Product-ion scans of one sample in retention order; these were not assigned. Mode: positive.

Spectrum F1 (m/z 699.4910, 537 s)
117.0940 (2) 337.1119 (2) 349.1859 (1) 697.4763 (1) 699.4882 (100)

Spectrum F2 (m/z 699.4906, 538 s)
117.0921 (2) 157.1059 (1) 175.1382 (1) 186.1257 (1) 337.1103 (1) 389.2523 (1) 447.3012 (1) 505.3504 (1) 563.3885 (1) 679.4706 (2) 697.4736 (2) 699.4885 (100)

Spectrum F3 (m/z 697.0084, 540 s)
115.0756 (35) 117.0907 (62) 186.1278 (100) 313.2002 (36) 331.2174 (29) 349.1843 (27) 389.2599 (39) 447.3033 (70) 505.3455 (33) 563.3817 (51) 621.4350 (33) 693.4822 (32) 695.4821 (77)

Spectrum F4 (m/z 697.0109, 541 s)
117.0959 (52) 157.1076 (30) 175.1393 (43) 186.1241 (32) 233.1824 (41) 337.1140 (42) 384.3300 (91) 389.2569 (43) 390.2599 (37) 401.3568 (38) 505.3447 (38) 563.3854 (41) 621.4261 (33) 665.6082 (56) 679.4687 (29) 693.4858 (84) 694.4835 (100) 695.4748 (30)

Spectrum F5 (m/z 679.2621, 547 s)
337.1099 (43) 338.1129 (9) 364.3613 (5) 365.1416 (100) 366.1442 (20) 381.3884 (21) 382.3935 (4) 645.6382 (21) 646.6421 (7) 677.4538 (7)

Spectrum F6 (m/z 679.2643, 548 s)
337.1102 (47) 338.1144 (9) 365.1421 (100) 366.1460 (19) 381.3886 (10) 382.3945 (4) 645.6419 (13) 677.4531 (8)

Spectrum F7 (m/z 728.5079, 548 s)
157.1101 (2) 175.1368 (1) 371.2437 (1) 389.2607 (1) 447.3059 (2) 505.3434 (2) 506.3472 (1) 563.3889 (1) 724.9716 (2) 725.3978 (1) 725.5095 (15) 725.8402 (14) 726.1774 (11) 726.5134 (4) 726.8453 (3) 728.5090 (100)

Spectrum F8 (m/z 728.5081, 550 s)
117.0942 (2) 157.1041 (1) 175.1393 (1) 186.1286 (1) 313.2055 (1) 331.2096 (1) 389.2582 (1) 390.2692 (1) 447.3010 (2) 505.3494 (1) 724.9760 (1) 725.5078 (7) 725.8402 (8) 726.1746 (5) 726.4523 (1) 726.5128 (2) 726.8543 (1) 728.5084 (100)

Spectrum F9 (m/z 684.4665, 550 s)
100.1109 (4) 117.1423 (4) 337.1125 (6) 338.1113 (5) 339.1198 (4) 364.3654 (7) 365.1414 (11) 366.1460 (3) 367.1491 (6) 381.3920 (31) 382.3944 (5) 645.6359 (15) 646.6457 (9) 661.9639 (3) 662.4492 (5) 663.6425 (4) 684.4634 (100)

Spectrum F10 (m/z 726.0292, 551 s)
117.0925 (94) 157.1056 (32) 175.1359 (69) 186.1251 (40) 389.2573 (96) 429.2845 (34) 447.2969 (92) 448.2977 (38) 503.3297 (36) 505.3330 (61) 563.3774 (100) 621.4265 (64) 679.4735 (55) 723.4073 (52) 724.4756 (82)

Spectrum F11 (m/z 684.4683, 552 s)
337.1117 (11) 338.1144 (6) 364.3615 (5) 366.1464 (9) 367.1501 (7) 381.3907 (21) 382.3955 (7) 645.6390 (16) 646.6432 (14) 662.4627 (5) 681.4669 (4) 684.4634 (100)

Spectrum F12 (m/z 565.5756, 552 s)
281.2977 (16) 282.2840 (100) 283.2886 (18) 299.3067 (26) 300.3152 (11) 309.3322 (14) 310.3160 (99) 311.3175 (24) 327.2980 (5) 327.3427 (34) 328.3443 (5) 337.1120 (5) 563.3853 (5) 565.5679 (10)

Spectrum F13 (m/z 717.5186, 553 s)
81.0312 (12) 99.0815 (14) 115.0745 (24) 117.0925 (67) 157.1056 (22) 157.1253 (24) 175.1349 (57) 186.1268 (31) 215.1484 (12) 233.1790 (31) 255.1616 (14) 313.2031 (32) 331.2157 (28) 332.2196 (9) 371.2455 (18) 387.2421 (15) 389.2589 (75) 429.2866 (16) 438.2984 (16) 445.2819 (13) 447.2990 (100) 448.3001 (24) 487.3277 (10) 503.3268 (11) 505.3415 (71) 506.3398 (15) 545.3712 (16) 554.3762 (10) 561.3675 (13) 563.3851 (58) 564.3911 (23) 621.4283 (65) 622.4315 (22) 677.4614 (9) 679.4694 (47) 680.4835 (18)

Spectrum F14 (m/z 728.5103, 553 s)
115.0747 (1) 117.0896 (1) 175.1345 (1) 186.1236 (1) 233.1737 (1) 331.2158 (1) 337.1133 (2) 338.1151 (1) 371.2513 (1) 389.2596 (1) 447.3015 (1) 448.3004 (1) 505.3375 (1) 563.3852 (1) 621.4249 (1) 622.4192 (1) 725.5086 (4) 725.8442 (5) 726.1779 (4) 726.5129 (2) 726.8485 (1) 728.5088 (100)

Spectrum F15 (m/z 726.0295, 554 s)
99.0809 (14) 108.0898 (14) 117.0930 (26) 175.1337 (24) 186.1277 (18) 244.1698 (16) 337.1099 (100) 389.2598 (27) 447.2980 (19) 505.3416 (15) 506.3446 (14) 563.3806 (25) 621.4254 (26) 679.4707 (22) 723.4105 (15) 724.4034 (12) 724.4968 (13)

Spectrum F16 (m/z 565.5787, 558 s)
281.2971 (13) 282.2836 (86) 283.2859 (15) 284.2894 (6) 299.3093 (34) 300.3094 (5) 309.3316 (15) 310.3146 (100) 311.3206 (23) 327.3421 (16) 328.3502 (5) 565.5788 (14)

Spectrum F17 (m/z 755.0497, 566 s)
115.0776 (33) 117.0919 (50) 157.1082 (40) 175.1335 (40) 186.1251 (33) 389.2576 (100) 447.2917 (53) 505.3412 (56) 506.3423 (44) 563.3831 (55) 621.4236 (35) 679.4777 (83)

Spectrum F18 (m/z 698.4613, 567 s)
337.1139 (6) 384.3347 (8) 475.3050 (4) 675.4590 (5) 680.6666 (7) 698.4603 (100)

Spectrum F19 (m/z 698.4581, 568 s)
264.2695 (5) 282.2892 (5) 337.1115 (9) 384.3343 (10) 385.3356 (5) 675.9495 (6) 680.6621 (8) 681.6702 (5) 698.4600 (100)

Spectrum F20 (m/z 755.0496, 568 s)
117.0910 (67) 157.1100 (39) 175.1351 (50) 186.1256 (79) 233.1821 (37) 389.2601 (100) 390.2477 (36) 447.2981 (75) 448.3019 (36) 505.3486 (39) 621.4304 (41) 679.4587 (39) 739.5142 (37) 751.5334 (37)

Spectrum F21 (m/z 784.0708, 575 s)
117.0909 (48) 157.1083 (35) 175.1363 (28) 186.1278 (40) 313.2005 (35) 337.1093 (69) 389.2535 (77) 390.2513 (31) 447.2964 (100) 448.3032 (32) 505.3391 (57) 563.3784 (72) 621.4280 (33) 622.4246 (31) 680.4708 (28) 725.5115 (38) 737.5092 (33)

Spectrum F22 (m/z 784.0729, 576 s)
99.0813 (30) 115.0750 (53) 117.0936 (37) 157.1198 (42) 175.1362 (85) 186.1212 (30) 206.1429 (31) 233.1741 (35) 337.1121 (52) 389.2593 (100) 447.2970 (79) 448.3012 (37) 505.3357 (80) 563.3810 (76) 621.4239 (96) 679.4717 (51) 680.4676 (40) 699.4738 (31) 737.5109 (84) 738.5208 (54)

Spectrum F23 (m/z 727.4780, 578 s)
87.0456 (4) 108.0866 (7) 117.0914 (5) 175.1344 (6) 389.2561 (4) 704.4851 (5) 704.9863 (5) 725.5118 (21) 725.8378 (26) 727.4828 (100)

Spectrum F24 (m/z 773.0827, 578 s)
99.0809 (18) 115.0758 (44) 117.0916 (55) 157.1072 (30) 175.1347 (59) 186.1279 (42) 233.1783 (45) 255.1586 (11) 313.1981 (15) 329.1988 (10) 331.2144 (28) 371.2454 (16) 387.2394 (22) 389.2553 (72) 390.2582 (15) 429.2879 (14) 445.2814 (23) 447.2995 (100) 448.3000 (14) 503.3236 (17) 505.3388 (100) 506.3448 (18) 561.3660 (18) 563.3857 (62) 564.3911 (17) 619.4177 (20) 620.4165 (9) 621.4280 (60) 622.4312 (19) 677.4438 (9) 679.4705 (70) 680.4812 (15) 735.4943 (11) 737.5113 (37) 738.5174 (16) 771.5231 (26)

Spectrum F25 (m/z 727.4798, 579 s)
117.0904 (11) 137.1074 (10) 175.1358 (9) 679.4636 (6) 704.4725 (5) 704.9702 (8) 725.5106 (17) 725.8391 (32) 727.4829 (100)

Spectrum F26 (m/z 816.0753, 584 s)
175.1335 (2) 186.1264 (2) 233.1765 (2) 447.2994 (1) 505.3412 (2) 563.3726 (1) 621.4291 (2) 622.4313 (2) 814.5669 (7) 816.0734 (100)

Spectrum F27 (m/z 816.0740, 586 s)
175.1365 (1) 337.1042 (2) 389.2567 (1) 505.3394 (3) 563.3890 (2) 679.4600 (1) 737.5101 (1) 795.5500 (1) 814.0346 (1) 814.5632 (10) 816.0731 (100)

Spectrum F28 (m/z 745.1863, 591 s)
337.1042 (5) 745.1861 (100)

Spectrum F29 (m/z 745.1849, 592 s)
175.1326 (6) 337.1068 (7) 621.4305 (5) 745.1860 (100)

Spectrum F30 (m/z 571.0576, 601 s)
174.0740 (4) 365.1542 (3) 481.2394 (3) 571.0585 (100)

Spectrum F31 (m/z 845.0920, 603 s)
99.0793 (2) 117.0920 (3) 157.1084 (2) 337.1086 (2) 389.2529 (2) 447.2946 (2) 505.3376 (3) 563.3840 (3) 621.4140 (2) 679.4717 (3) 843.5857 (7) 845.0930 (100)

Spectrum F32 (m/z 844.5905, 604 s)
157.1066 (5) 337.1048 (3) 389.2482 (3) 844.5903 (100)

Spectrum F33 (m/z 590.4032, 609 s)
174.0736 (6) 203.0899 (4) 389.2524 (4) 590.4041 (100)

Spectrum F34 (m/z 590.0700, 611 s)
117.0910 (2) 155.0784 (5) 174.0733 (5) 204.0946 (2) 232.1175 (4) 233.1126 (3) 249.0669 (3) 467.8177 (2) 505.3325 (2) 590.0693 (100)

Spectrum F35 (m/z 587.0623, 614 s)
155.0797 (53) 174.0744 (83) 175.0721 (51) 203.0945 (100) 232.1166 (69) 249.0646 (78) 389.2662 (39) 391.2654 (39) 447.2926 (37) 558.0225 (72) 564.3853 (42)

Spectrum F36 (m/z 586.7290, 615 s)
117.0919 (43) 155.0790 (62) 174.0743 (73) 203.0933 (100) 204.0933 (44) 232.1169 (68) 249.0676 (34) 313.2030 (34) 331.2099 (51) 380.2539 (44) 380.7464 (45) 389.2565 (73) 409.2694 (39) 410.2761 (32) 447.2944 (37) 467.3057 (35) 467.8109 (49) 505.3393 (39) 525.8580 (37) 558.0197 (76)

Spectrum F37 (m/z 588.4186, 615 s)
155.0816 (34) 174.0732 (59) 175.0697 (69) 232.1149 (100) 233.1098 (37) 247.0487 (43) 438.2763 (32) 483.2190 (34) 558.0209 (48)

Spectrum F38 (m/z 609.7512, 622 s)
175.0723 (3) 204.0940 (3) 232.1176 (3) 365.1434 (2) 609.7522 (100)

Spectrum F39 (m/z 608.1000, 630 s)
99.0801 (62) 108.0878 (49) 117.0908 (74) 155.0783 (85) 157.1252 (51) 174.0712 (66) 203.0953 (85) 232.1165 (100) 365.1491 (60) 447.3033 (63)

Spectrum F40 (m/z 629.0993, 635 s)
117.0885 (2) 174.0662 (3) 175.0710 (2) 232.1129 (3) 233.1095 (2) 286.8879 (3) 322.2080 (2) 447.2947 (2) 467.3158 (2) 505.3423 (3) 563.3832 (2) 621.4208 (2) 629.0980 (100)

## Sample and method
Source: Homo sapiens
Acquired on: maXis
Preparation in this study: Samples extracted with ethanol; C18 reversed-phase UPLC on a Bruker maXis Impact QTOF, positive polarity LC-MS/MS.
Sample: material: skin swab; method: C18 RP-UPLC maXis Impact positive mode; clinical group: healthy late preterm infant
